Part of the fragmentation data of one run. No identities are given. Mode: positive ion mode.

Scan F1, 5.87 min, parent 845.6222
150.1273:13 187.0861:4 189.0950:6 207.0999:7 233.0913:8 235.0970:8 261.0796:20 279.0857:54 297.0966:29 298.1031:10 317.1756:14 349.1360:7 431.2010:7 449.2267:11 450.2035:9 501.3314:5 509.2289:7 543.3277:6 555.3791:8 561.3380:33 562.3406:11 621.3723:7 673.4624:38 674.4650:22 730.5226:13 733.4722:18 734.4840:17 735.4697:7 784.5751:5 785.5925:26 786.5853:11 805.9040:5 842.6603:18 843.6495:12 845.6097:100

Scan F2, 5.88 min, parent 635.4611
150.1304:5 212.1130:9 226.9529:6 301.1743:3 313.1891:6 363.2538:7 497.2792:4 509.3123:3 593.4681:7 595.3943:4 632.4092:3 633.4374:11 635.4534:100

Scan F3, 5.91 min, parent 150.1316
120.0824:2 122.0972:1 134.0978:7 135.1060:43 136.1071:5 150.1302:100

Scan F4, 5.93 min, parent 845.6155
150.1272:4 173.0679:3 205.0946:5 207.1007:7 233.0910:6 261.0745:15 262.0835:10 279.0851:44 280.0915:5 297.1001:20 298.1053:8 305.1768:7 306.1701:6 417.3044:10 449.2022:6 477.3070:6 543.3329:4 561.3381:15 562.3472:5 604.4398:4 617.4156:5 621.3548:7 670.5335:5 673.4649:21 674.4750:7 733.4938:10 734.4939:9 785.5917:30 786.5923:12 789.5202:7 790.5408:4 820.5452:5 822.0547:5 843.5594:8 844.0554:5 845.6094:100

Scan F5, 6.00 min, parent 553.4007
263.2018:6 312.1762:2 313.1855:100 314.1886:21 315.1833:6 553.3931:39

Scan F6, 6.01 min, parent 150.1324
106.0701:1 120.0816:1 134.0985:9 135.1057:46 136.1085:6 137.1136:1 148.1152:1 150.1298:100

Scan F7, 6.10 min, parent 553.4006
263.2012:6 264.2028:1 312.1740:3 313.1833:100 314.1864:19 315.1822:6

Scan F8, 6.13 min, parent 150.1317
120.0810:3 134.0975:10 135.1058:51 136.1073:6 150.1293:100

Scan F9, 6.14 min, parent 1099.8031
226.9497:2 263.2009:6 312.1816:2 313.1829:97 314.1842:18 315.1774:5 341.0929:1 553.3895:100 554.3946:28 555.3903:10 556.3840:2 569.3832:13 570.3852:4

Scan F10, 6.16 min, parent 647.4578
149.0624:3 150.1286:6 177.0587:2 185.0767:2 212.1175:3 213.0794:9 286.1382:4 293.0525:2 295.0811:3 350.1534:4 360.2384:2 364.1785:2 365.2112:3 391.2753:3 392.2766:2 423.1949:7 425.2023:3 461.2385:6 477.3210:11 478.3233:2 505.3364:2 522.3073:3 535.3273:18 536.3239:6 537.3331:18 538.3441:3 580.4067:3 587.4374:4 589.4437:11 590.4492:5 647.4514:100

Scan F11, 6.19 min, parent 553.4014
263.2002:7 264.2058:1 312.1728:3 313.1829:100 314.1859:20 315.1813:5 550.6240:2

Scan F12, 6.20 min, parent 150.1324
120.0815:3 122.0975:1 134.0980:9 135.1057:48 136.1079:5 148.1126:1 150.1292:100

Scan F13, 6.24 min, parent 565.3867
158.9632:11 226.9455:24 263.2026:20 277.1902:7 313.1833:100 314.1902:23 327.1970:96 328.2076:7 329.1777:9 495.3591:7 523.4000:9 562.4196:15 563.4267:7 565.3903:47

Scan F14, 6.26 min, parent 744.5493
150.1279:7 201.0925:6 205.0817:18 212.1211:100 213.1230:17 217.1068:9 233.0842:9 244.1377:8 251.0908:48 269.0996:13 308.1517:15 311.1197:6 442.2679:8 458.2673:6 460.2649:20 461.2640:7 463.2168:17 515.3220:6 520.2813:13 572.3915:57 573.3973:16 575.3501:9 589.3121:14 590.3172:7 630.3925:9 632.4147:25 633.4211:6 635.3795:12 645.3759:13 646.3685:6 684.5179:37 685.5211:22 686.5195:7 687.4938:22 688.4910:7 742.5263:12

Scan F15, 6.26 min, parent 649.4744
150.1292:29 211.0602:10 212.0582:6 363.1697:6 423.2274:4 425.2089:5 431.3234:8 475.2979:10 497.2789:4 535.3243:24 536.3243:8 537.3329:10 579.4082:8 580.4460:6 583.3922:35 587.4353:21 588.4290:15 589.4337:8 602.4333:6 646.6602:4 647.4491:100 647.7780:39

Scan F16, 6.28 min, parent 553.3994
263.1991:7 264.2037:2 312.1746:34 313.1832:100 314.1856:26 315.1830:6 550.6274:3 551.6304:1

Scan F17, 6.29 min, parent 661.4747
151.0825:1 161.0607:1 179.0717:3 189.0534:1 197.0848:2 207.0690:2 225.0795:7 226.0819:2 247.0602:1 265.0761:1 304.1722:1 325.0950:1 361.7301:1 377.1940:6 378.2114:1 419.1946:2 434.2598:1 437.2139:5 438.2213:3 477.3281:1 489.3203:8 490.3259:3 546.3765:3 547.3747:1 548.3687:1 549.3401:25 550.3405:9 551.3464:1 601.4467:11 602.4438:7 603.4465:2 622.3932:1 623.4192:4 658.5025:8 659.5068:4 661.4657:100

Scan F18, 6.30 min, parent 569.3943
158.9711:6 226.9570:11 263.2105:3 264.2054:4 313.1828:100 314.1844:10 315.1778:4 327.1967:76 328.1997:23 329.1944:7 401.2000:7 566.5490:3 567.4053:44

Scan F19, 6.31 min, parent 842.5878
150.1297:30 158.9654:14 226.9532:16 254.1505:23 255.1756:13 282.1522:61 300.1661:47 301.1582:31 305.1434:14 306.1480:18 318.1713:28 323.1607:13 328.1526:18 346.1680:100 347.1706:30 364.1765:26 371.2287:12 386.1521:18 498.2901:68 499.2718:15 528.3410:13 558.3149:18 559.3030:14 570.3754:17 610.4113:32 611.4039:19 670.4283:46 671.4359:44 673.4448:13 722.5363:36 723.5319:22 730.4502:46 731.4751:22 782.5586:52 783.5660:75 784.5680:22

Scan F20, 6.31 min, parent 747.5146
150.1315:33 151.1370:9 161.0909:6 177.0893:9 189.0969:7 205.0879:19 215.0672:7 233.0808:14 247.2830:7 251.0925:100 252.0959:17 269.1077:17 292.1005:8 339.1676:6 363.1778:7 403.2087:9 408.1454:6 443.2805:8 460.2621:9 461.2825:7 461.4742:7 463.2257:8 497.2705:6 575.3455:17 627.4555:7 632.4052:10 684.5145:18 687.4762:24 688.5048:14 702.4293:7 705.4566:9 725.1470:6 743.5509:8 744.5459:27 745.5453:30 747.5066:62

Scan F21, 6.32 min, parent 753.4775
150.1319:100 212.1197:11 228.1516:19 246.1398:23 256.1360:22 274.1413:19 292.1704:14 302.1395:23 313.1751:23 320.1478:70 321.1647:13 360.1436:17 457.1955:16 472.2699:48 473.2979:15 513.2506:10 584.3868:67 585.2731:66 587.2880:18 637.4265:15 644.4190:46 696.5178:76 697.5179:35 749.5402:17 750.5397:17

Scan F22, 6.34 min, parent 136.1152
120.0805:5 121.0899:32 122.0866:5 134.0982:4 136.1126:100

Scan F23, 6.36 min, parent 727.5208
226.9571:10 546.3671:6 553.3930:9 658.5018:18 659.4997:9 661.4612:100 662.4659:51 685.4317:51 686.4526:20 687.4293:21 723.5233:8 723.9618:9 724.7037:8 724.8409:50 725.1678:53 725.5123:30 725.8405:30

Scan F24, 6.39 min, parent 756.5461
150.1285:18 151.1318:6 246.1534:4 256.1351:9 274.1428:4 275.1513:2 292.1549:2 302.1436:6 317.1642:2 320.1505:14 321.1593:2 360.1399:3 402.1468:3 423.1958:3 454.2857:2 472.2628:23 473.2813:3 501.3098:4 518.3228:3 532.2846:5 535.3224:15 584.3866:22 585.2740:4 585.3880:7 586.2703:3 644.4144:8 645.4217:5 647.4438:24 648.4469:4 696.5175:22 697.5095:8 698.5253:5 701.5676:2 753.4628:100 754.4683:65 754.9786:3

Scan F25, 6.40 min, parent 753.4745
150.1280:17 181.0717:1 246.1389:4 256.1325:1 274.1389:2 313.1778:2 320.1554:3 321.1469:2 342.1440:2 360.1403:3 444.2273:1 457.1979:2 472.2693:7 473.2658:2 491.5964:2 501.3158:2 513.2493:2 532.2856:2 533.2900:2 535.3033:1 536.3726:1 584.3895:8 585.2690:4 644.4116:4 647.4398:1 696.5198:13 697.5170:4 706.7436:2 749.5792:2 751.5497:1 753.4650:100

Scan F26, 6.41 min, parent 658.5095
150.1294:18 212.1181:10 225.0768:56 243.0908:12 304.1134:7 337.2159:10 338.2012:7 377.1952:22 416.2518:8 421.2425:11 432.2285:22 434.2618:21 437.2148:17 438.2382:7 445.3410:8 489.3128:52 544.3522:31 545.3660:8 546.3724:29 547.3728:7 549.3426:74 550.3311:22 601.4319:39 621.4120:11 655.4691:7 656.4931:35 658.5009:100

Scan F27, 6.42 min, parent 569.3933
193.1252:7 263.2012:32 264.2109:7 281.2023:7 312.1747:19 313.1721:21 327.1952:11 329.1804:100 330.1773:50 331.1819:9 529.4180:6 566.5208:7 567.2873:9 567.4623:20

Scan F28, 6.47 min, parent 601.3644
150.1319:40 151.1380:18 298.2193:74 299.2315:27 312.1796:30 329.1799:92 330.1854:17 433.1704:78 434.1819:15 485.3426:16 537.3951:100 538.3981:28 539.3873:21 598.5048:20 599.5319:26

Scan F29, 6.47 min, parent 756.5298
135.1074:5 150.1293:100 151.1334:19 252.1423:2 256.1377:3 274.1479:3 289.1671:2 293.1723:1 302.1497:2 311.0805:3 320.1534:4 321.1478:3 342.1722:2 360.1386:2 392.2708:2 405.1898:2 420.2108:2 423.2010:4 472.2714:5 473.2648:2 517.3039:2 532.2905:3 535.3145:8 537.3416:1 584.3965:5 585.3953:3 644.4198:6 645.4153:3 647.4522:27 648.4527:8 696.5220:4 697.5277:4 741.5823:2 753.4608:24 754.4631:22 756.5335:61

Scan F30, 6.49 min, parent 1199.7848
219.1771:3 259.1655:3 403.1326:3 414.1909:2 421.1585:1 460.1865:2 478.1931:2 553.3924:2 617.4696:2 681.4218:2 897.5829:4 898.6028:2 899.6120:3 900.6062:2 919.5745:2 920.5652:3 921.5747:6 922.5876:7 923.5897:2 1085.7466:1 1138.1063:2 1138.8214:1 1139.8514:2 1142.8273:1 1173.2042:2 1195.7456:2 1196.8041:2 1197.7598:33 1199.7704:100

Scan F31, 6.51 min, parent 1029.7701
213.0905:11 259.0932:6 261.1197:7 277.1026:6 287.0951:19 305.1044:6 315.0901:8 316.0959:8 323.1122:5 327.1385:7 333.0959:17 334.0995:5 351.1093:34 502.3150:7 503.2202:5 521.2332:7 615.3262:5 633.3597:22 634.3575:10 672.3897:5 685.4617:5 699.4424:6 745.4837:34 746.4825:18 857.6134:18 858.6095:19 859.6101:11 917.6291:8 918.6057:9 919.6634:9 969.7408:12 970.7380:11 1025.7896:7 1026.7330:5 1027.6697:6 1029.7578:100

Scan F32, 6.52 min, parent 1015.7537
348.1372:6 430.1871:7 537.3046:6 549.2425:6 568.2392:8 605.2903:10 661.3514:8 662.3536:6 679.3734:18 680.3738:10 717.4290:5 773.4932:9 791.4934:25 792.4900:9 793.5121:8 847.5622:6 903.6293:27 904.6151:16 905.6181:8 956.6682:5 1015.7411:100

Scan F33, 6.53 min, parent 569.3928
135.1099:4 150.1283:94 151.1315:19 200.0189:4 249.1673:4 264.2104:3 265.2135:17 281.2068:3 329.1784:4 330.1661:4 401.1942:4 529.4131:8 530.4163:4 565.3535:3 566.4036:3 567.2425:4 567.4550:10 569.3843:100

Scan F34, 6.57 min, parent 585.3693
263.2052:7 264.2064:2 295.1700:5 296.1765:3 297.1755:2 311.1710:2 312.1720:39 313.1807:100 314.1866:19 315.1858:4 341.2383:3 345.1548:73 346.1587:13 347.1465:5 582.4041:2 583.4517:2 585.3613:7

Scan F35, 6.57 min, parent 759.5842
150.1276:5 405.1897:2 406.1593:2 423.2001:4 425.1957:2 487.3182:1 517.3062:4 535.3204:16 536.3306:5 537.3279:3 633.5189:2 645.4390:3 647.4468:43 648.4510:16 649.4529:3 697.5176:2 719.5754:1 739.5637:1 756.5270:38 756.7395:2 757.0301:38 757.3190:1 757.5331:21 758.0358:7 759.5739:100

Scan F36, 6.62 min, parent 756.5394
150.1273:7 158.9555:5 171.1443:6 218.9085:7 226.9491:14 284.9181:5 432.2598:5 535.3331:9 579.9482:7 608.4283:4 609.4225:9 619.5473:7 645.4473:8 647.4543:33 661.3554:7 688.5524:5 698.8381:7 730.8846:5 748.0201:7 754.4767:10 756.5292:100

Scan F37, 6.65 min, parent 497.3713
226.9571:1 263.1996:1 313.1775:1 328.1531:1 329.1745:4 455.3600:1 455.7137:1 495.4026:2 497.3639:100

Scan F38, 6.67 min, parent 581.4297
150.1268:2 263.1974:7 291.2383:5 313.1821:94 314.1854:21 315.1775:6 341.2132:100 342.2156:17 343.2157:6 362.1910:5 565.5122:3 578.4821:5 578.6606:12 579.4620:4 579.6699:12 581.4271:65

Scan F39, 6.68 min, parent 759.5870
218.9171:4 405.1982:4 423.1992:3 431.2478:3 432.2395:4 518.3189:2 535.3172:7 536.3223:5 645.4615:3 646.4747:3 647.4492:24 648.4423:16 742.0148:4 756.5065:3 757.0311:8 757.5520:3 758.0251:3 759.5760:100

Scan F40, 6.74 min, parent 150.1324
120.0811:2 134.0972:7 135.1050:42 136.1073:4 148.1133:1 150.1292:100

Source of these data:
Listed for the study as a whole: unidentified soil organisms, unidentified plant colonizing microorganisms
Mass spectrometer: micrOTOF-Q II
Preparation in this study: Swabs soaked in ethyl acetate used to sample plant surfaces and soil; extracts analysed by LC-MS on a micrOTOF-Q II.
Extract: ethyl acetate
Material: leaf swab
Dataset: Tomato Plant 3D Swabs with controls
Keywords: plants, microbiome, soil
